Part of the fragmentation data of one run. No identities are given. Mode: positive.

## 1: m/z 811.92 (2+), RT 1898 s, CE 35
666.20	6
666.82	12
667.43	3
680.16	27
680.85	37
681.61	9
723.18	19
723.91	6
728.36	9
736.65	40
737.43	100
738.45	5
789.00	29
793.68	4
794.49	10
1066.45	5
1067.54	5
1164.42	6
1165.58	12
1166.50	16
1222.52	6
1223.61	7

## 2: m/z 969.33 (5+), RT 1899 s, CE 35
685.76	16
728.14	3
733.40	7
741.77	11
742.82	10
841.20	5
908.23	4
951.95	4
1006.85	4
1104.26	4
1120.92	100
1121.76	10
1129.17	3
1158.64	9
1196.31	4

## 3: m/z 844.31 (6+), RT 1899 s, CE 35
676.44	9
677.82	11
685.32	23
715.24	16
719.84	8
733.00	18
741.78	40
742.53	13
791.50	9
814.38	70
815.13	11
877.73	18
895.23	79
903.13	15
903.86	10
910.99	7
923.52	28
943.30	6
951.48	10
952.17	12
972.44	19
991.80	42
1030.34	7
1072.25	7
1073.14	13
1085.45	100
1123.51	8
1193.52	14

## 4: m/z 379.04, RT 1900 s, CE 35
309.97	32
310.93	100

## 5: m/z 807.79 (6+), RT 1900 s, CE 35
602.74	9
628.84	6
658.64	4
685.30	14
696.31	5
741.93	26
755.27	5
759.86	65
760.89	6
767.31	17
788.20	6
790.54	5
840.77	21
842.39	5
846.79	19
899.72	9
900.36	5
903.30	16
904.09	9
918.66	10
919.31	26
956.97	5
963.16	6
987.52	6
1012.76	100
1050.76	8
1120.62	18
1482.73	6

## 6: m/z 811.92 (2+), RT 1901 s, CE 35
666.02	4
666.97	11
680.59	56
681.44	9
722.83	5
723.63	8
729.05	3
737.17	100
737.95	19
789.00	22
793.81	5
794.50	7
995.61	3
1065.47	3
1066.62	5
1067.50	6
1164.59	6
1165.57	9
1166.57	15
1167.64	4
1222.54	4
1223.53	6

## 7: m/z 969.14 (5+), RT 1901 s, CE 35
671.40	4
733.02	3
741.93	33
763.44	3
840.53	6
987.53	4
1120.47	100
1121.50	4
1158.14	5
1161.56	5
1521.63	4

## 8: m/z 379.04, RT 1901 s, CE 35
309.96	31
311.05	100

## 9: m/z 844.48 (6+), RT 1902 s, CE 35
676.45	9
685.43	22
715.21	8
732.82	7
733.49	7
741.93	45
790.77	10
814.45	90
877.63	13
894.66	6
895.32	90
903.10	6
903.92	14
910.36	6
911.01	7
923.42	10
951.36	10
952.29	9
972.64	14
973.34	9
987.46	9
991.67	43
992.32	16
1072.25	10
1085.57	100
1123.24	6
1192.96	8
1193.63	12

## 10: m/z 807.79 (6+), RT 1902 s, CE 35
602.67	6
685.46	20
696.40	5
732.89	7
742.05	31
759.95	98
767.27	12
768.05	4
790.28	5
838.18	8
840.69	24
842.61	6
847.04	28
848.08	4
899.98	16
900.70	6
903.68	42
919.01	46
919.96	7
956.77	5
963.07	7
987.60	8
1012.36	9
1012.97	100
1050.58	6
1076.55	5
1120.62	26
1482.82	6

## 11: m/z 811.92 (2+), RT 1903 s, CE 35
666.22	4
666.86	9
680.14	26
680.92	52
682.12	3
722.68	5
723.57	13
728.70	5
737.11	100
737.97	24
789.00	22
793.91	9
794.70	6
1065.46	4
1066.41	5
1067.42	5
1164.56	5
1165.53	11
1166.56	13
1167.63	4
1222.67	6
1223.56	6

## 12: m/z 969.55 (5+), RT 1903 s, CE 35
605.97	4
661.16	5
681.98	3
685.33	5
741.91	11
841.24	3
1013.03	13
1014.53	4
1044.86	5
1050.38	10
1115.07	5
1116.13	5
1120.69	100
1121.56	14
1122.63	3
1158.20	12
1170.59	6
1257.61	5
1519.83	3

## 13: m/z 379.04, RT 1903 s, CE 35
309.94	32
310.95	100

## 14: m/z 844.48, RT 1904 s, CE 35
602.73	9
628.70	5
658.60	3
668.20	3
676.33	8
677.07	6
677.93	5
685.39	28
686.52	4
715.43	8
733.15	16
734.01	8
741.90	49
743.05	9
772.27	4
781.69	4
790.59	11
791.30	4
810.41	4
814.49	100
815.43	6

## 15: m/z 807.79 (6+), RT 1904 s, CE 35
602.75	8
628.99	6
685.31	15
686.12	8
696.62	8
717.86	5
732.95	8
741.97	38
759.93	93
760.97	6
767.38	16
790.14	6
838.01	8
840.69	23
847.02	36
847.96	7
869.16	8
900.06	18
903.39	20
904.21	12
918.66	13
919.30	48
956.56	6
987.62	8
1012.71	100
1013.39	25
1050.55	7
1120.48	15

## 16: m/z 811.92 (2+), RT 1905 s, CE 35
308.14	4
666.21	9
666.87	13
680.25	38
681.00	37
681.97	4
723.19	16
724.04	3
728.69	6
736.81	55
737.51	100
788.92	30
794.10	13
802.78	3
1066.56	5
1067.60	4
1164.57	6
1165.51	11
1166.58	15
1167.55	5
1221.57	4
1222.54	6
1223.52	8

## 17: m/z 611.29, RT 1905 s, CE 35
195.06	13
196.20	7
197.20	5
236.19	5
237.22	5
365.20	3
366.24	9
367.27	11
368.29	5
369.17	9
370.22	8
397.23	32
398.24	67
399.25	76
436.23	5
437.28	10
438.21	10
448.21	18
449.23	69
450.28	100
578.51	8
579.38	37
592.83	4

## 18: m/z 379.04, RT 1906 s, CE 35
309.94	30
310.94	100

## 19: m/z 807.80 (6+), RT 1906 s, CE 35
602.76	6
676.59	5
685.24	14
685.85	7
732.96	9
742.06	34
759.93	77
760.92	6
767.27	14
790.57	6
838.14	6
840.79	15
843.08	5
846.83	14
847.54	7
869.21	8
899.98	11
903.34	12
904.06	18
918.99	35
919.76	9
956.66	7
1012.34	11
1012.97	100
1050.34	5
1120.36	12
1121.00	9
1482.73	6

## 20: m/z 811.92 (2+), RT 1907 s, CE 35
666.13	9
666.93	13
680.58	65
681.51	9
722.82	9
723.59	14
728.43	8
736.68	41
737.42	100
738.49	4
788.94	26
794.28	11
1065.43	4
1066.45	7
1067.61	5
1164.57	6
1165.48	14
1166.51	13
1222.65	7
1223.60	6

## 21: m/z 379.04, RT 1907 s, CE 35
310.00	31
310.98	100

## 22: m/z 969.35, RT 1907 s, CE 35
460.29	7
561.57	6
563.52	7
582.50	7
612.12	33
631.24	4
636.82	18
654.37	4
677.01	23
685.48	20
687.21	10
688.18	17
723.64	28
728.71	7
732.93	12
741.81	100
742.42	17
743.20	3
744.32	17
807.36	4
840.57	11
864.23	18
922.81	32
933.42	7
936.70	46
948.20	59
948.98	17

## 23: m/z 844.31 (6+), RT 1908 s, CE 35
628.87	16
677.51	12
685.27	25
715.48	8
732.87	12
733.58	21
742.01	29
742.86	7
790.50	14
810.19	15
814.34	77
877.96	24
895.28	99
903.59	18
904.61	7
910.88	15
923.48	27
951.69	19
972.51	16
973.12	29
991.61	57
992.39	19
1006.73	8
1072.39	16
1085.47	100
1122.93	11
1193.00	18
1482.58	7

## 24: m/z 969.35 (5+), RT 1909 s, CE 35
384.72	5
442.22	6
537.19	16
563.98	18
592.31	19
668.15	5
676.16	9
685.49	13
733.49	14
741.91	22
873.75	5
889.62	11
935.23	27
945.75	8
951.50	13
1051.23	22
1088.20	9
1098.20	13
1120.17	100
1120.78	72
1121.90	20
1158.28	51
1196.02	6
1208.72	6
1233.83	13
1256.01	14
1329.54	12
1518.19	22

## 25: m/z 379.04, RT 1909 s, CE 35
310.01	30
311.01	100

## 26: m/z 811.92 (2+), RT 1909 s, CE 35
666.15	7
667.08	10
680.16	22
680.85	34
681.52	8
722.59	4
723.48	10
728.81	5
737.14	100
737.97	19
788.99	26
793.75	5
794.51	5
995.56	3
1066.46	6
1067.48	4
1164.96	6
1165.72	9
1166.58	13
1167.68	3
1222.66	4
1223.65	5

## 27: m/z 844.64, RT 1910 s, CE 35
527.23	4
602.70	6
619.89	3
628.70	6
671.53	3
676.59	6
677.51	7
685.47	23
696.46	5
715.35	11
727.87	4
733.12	15
733.98	5
742.02	59
743.00	4
753.09	6
767.97	4
790.71	9
791.35	6
810.56	3
814.58	100
815.90	4

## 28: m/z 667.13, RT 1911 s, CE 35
269.06	5
323.13	11
330.13	9
345.09	100

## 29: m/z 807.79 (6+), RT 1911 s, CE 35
602.83	9
628.79	7
685.49	22
733.16	12
734.08	8
741.90	32
742.71	7
759.83	100
761.22	6
767.25	8
788.30	6
790.45	10
838.08	8
840.74	15
846.99	35
869.03	6
899.97	12
903.50	27
904.41	6
919.21	49
919.99	5
962.83	5
987.76	5
1012.88	100
1050.40	5
1072.94	5
1088.35	7
1120.61	23

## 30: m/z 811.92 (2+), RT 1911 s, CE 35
666.23	7
667.02	11
680.58	61
681.43	8
723.17	16
723.99	5
728.92	5
737.14	100
737.95	21
788.89	19
794.10	12
802.62	3
1066.58	5
1067.51	5
1164.57	6
1165.59	12
1166.56	13
1167.50	4
1222.57	4
1223.54	5

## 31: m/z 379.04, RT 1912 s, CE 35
309.98	29
310.95	100

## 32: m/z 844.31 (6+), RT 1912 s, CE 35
602.68	5
628.96	12
676.51	12
677.43	6
685.45	28
715.36	6
732.91	18
734.00	6
741.96	42
790.96	14
810.77	6
814.46	96
877.81	15
895.24	78
896.28	5
903.30	9
903.99	6
910.69	9
923.58	8
951.66	15
972.84	25
991.77	58
1072.44	11
1085.05	10
1085.68	100
1086.44	7
1193.21	18
1482.69	5

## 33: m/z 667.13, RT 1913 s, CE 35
230.13	3
269.10	4
323.09	11
330.10	10
345.11	100

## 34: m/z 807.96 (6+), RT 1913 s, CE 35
602.65	10
685.17	10
696.34	6
732.96	9
742.22	28
759.90	71
761.26	6
767.29	6
767.92	4
780.42	5
788.14	5
790.56	4
791.28	6
838.11	9
840.62	12
847.03	32
900.27	11
903.55	32
919.03	43
919.79	5
963.06	4
980.54	5
987.53	8
1012.90	100
1050.63	5
1120.48	19
1121.21	5
1482.83	4

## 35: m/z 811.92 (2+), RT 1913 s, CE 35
666.12	8
666.98	18
680.54	70
681.36	19
722.72	6
723.55	16
728.15	6
736.66	30
737.32	100
738.02	26
788.93	30
794.22	13
1065.59	3
1066.46	6
1067.36	5
1164.58	6
1165.59	15
1166.60	21
1167.61	3
1222.66	8
1223.60	7

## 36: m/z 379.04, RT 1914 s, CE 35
309.95	33
310.95	100

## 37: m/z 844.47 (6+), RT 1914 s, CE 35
677.20	6
678.04	5
685.25	20
715.51	8
732.82	7
733.57	6
742.00	45
790.74	9
814.44	67
815.20	5
877.68	11
895.24	77
903.46	14
904.22	10
910.81	23
923.54	15
951.72	14
952.47	5
972.48	10
973.18	20
991.80	46
1030.14	5
1072.31	12
1073.04	7
1085.55	100
1086.40	7
1123.23	9
1193.23	13

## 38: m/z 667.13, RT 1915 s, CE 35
269.10	4
323.05	11
330.01	9
345.09	100

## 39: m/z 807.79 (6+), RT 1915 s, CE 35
602.85	6
628.85	8
685.41	22
696.38	9
718.16	8
733.11	14
742.01	44
759.92	100
761.16	8
767.46	14
788.03	6
790.75	14
837.88	10
840.79	33
846.66	11
847.36	26
868.85	8
899.95	16
903.26	20
903.97	11
919.12	55
919.93	9
987.37	6
988.43	6
1012.48	37
1013.10	79
1050.70	8
1120.77	35

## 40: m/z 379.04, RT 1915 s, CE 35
310.06	36
310.97	100

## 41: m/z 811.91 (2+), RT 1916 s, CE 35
308.08	4
666.15	6
666.78	9
680.18	25
680.84	36
681.50	13
723.08	24
723.94	4
728.41	7
729.38	3
736.68	38
737.42	100
738.43	5
788.84	16
789.53	12
794.10	12
995.56	4
1065.51	5
1066.42	5
1067.44	6
1164.69	7
1165.55	12
1166.53	17
1221.45	3
1222.52	5
1223.63	7

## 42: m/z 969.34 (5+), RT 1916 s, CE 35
478.10	5
487.90	4
593.46	7
628.72	5
645.61	3
690.13	12
706.31	5
951.44	15
1013.01	11
1072.71	6
1120.55	100
1121.39	4
1123.22	14
1195.95	16
1234.14	12
1437.84	5
1666.68	7
1794.04	4

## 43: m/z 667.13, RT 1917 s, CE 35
269.10	4
323.12	11
330.13	9
345.07	100

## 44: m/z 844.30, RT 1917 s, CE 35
527.62	5
585.54	4
602.99	11
611.33	4
619.79	4
621.22	5
628.85	13
634.91	7
662.60	7
676.70	6
677.42	9
685.33	34
696.28	7
697.45	4
708.15	4
715.19	22
724.12	5
733.07	14
733.75	5
737.44	5
741.93	65
752.98	13
781.85	4
790.70	14
791.40	9
805.64	4
814.39	100
815.16	5

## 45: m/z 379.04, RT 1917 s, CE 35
310.08	41
310.94	100

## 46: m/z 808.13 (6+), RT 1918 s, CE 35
602.77	5
628.89	7
676.64	5
685.45	17
715.64	4
733.12	7
742.00	22
742.97	5
759.95	63
767.23	11
790.48	7
838.00	6
840.79	26
846.84	9
847.51	15
869.14	8
899.90	8
900.65	5
903.40	11
904.10	9
919.20	40
920.55	4
963.15	5
963.98	4
987.58	4
1012.99	100
1050.83	6
1120.58	22

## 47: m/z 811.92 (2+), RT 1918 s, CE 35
666.63	15
680.19	23
680.92	52
722.56	5
723.36	12
724.04	5
728.24	4
728.87	4
736.64	33
737.47	100
788.83	16
789.44	9
794.08	9
795.08	4
995.42	3
996.53	3
1065.49	5
1066.47	5
1067.52	7
1164.62	7
1165.53	9
1166.52	16
1167.66	5
1221.57	3
1222.56	7
1223.56	6

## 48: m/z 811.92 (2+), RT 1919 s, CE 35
666.88	15
680.22	28
680.96	46
682.11	3
723.01	15
723.99	6
727.81	5
728.66	9
736.79	44
737.51	100
738.37	8
788.90	24
794.18	16
802.58	3
1065.49	4
1066.54	7
1067.47	4
1164.39	4
1165.51	12
1166.49	16
1167.34	3
1221.67	3
1222.62	6
1223.67	9

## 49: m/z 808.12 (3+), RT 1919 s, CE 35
602.73	5
634.75	4
685.49	21
696.60	7
732.90	7
741.70	14
742.31	8
743.01	4
760.06	75
767.39	8
788.09	4
790.63	5
838.16	4
840.71	18
847.04	19
868.97	6
894.84	4
900.04	12
903.61	25
904.46	5
919.09	32
956.97	5
988.10	5
1012.91	100
1013.71	9
1076.86	4
1120.62	15
1483.72	4

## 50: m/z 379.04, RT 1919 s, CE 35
309.98	33
310.96	100

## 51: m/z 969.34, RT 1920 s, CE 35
416.09	25
468.29	18
587.95	28
615.29	21
620.40	27
624.39	11
686.14	8
709.17	18
717.25	20
724.52	85
728.34	8
741.83	91
840.51	100
854.28	11
882.35	33
889.75	27
911.43	12
942.83	17

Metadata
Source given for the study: Spinacia oleracea
Instrument: LTQ-FT (Thermo Fisher Scientific)
Sample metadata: tissue: leaf; cultivar: Nihon; organism: Spinacia oleracea
Project: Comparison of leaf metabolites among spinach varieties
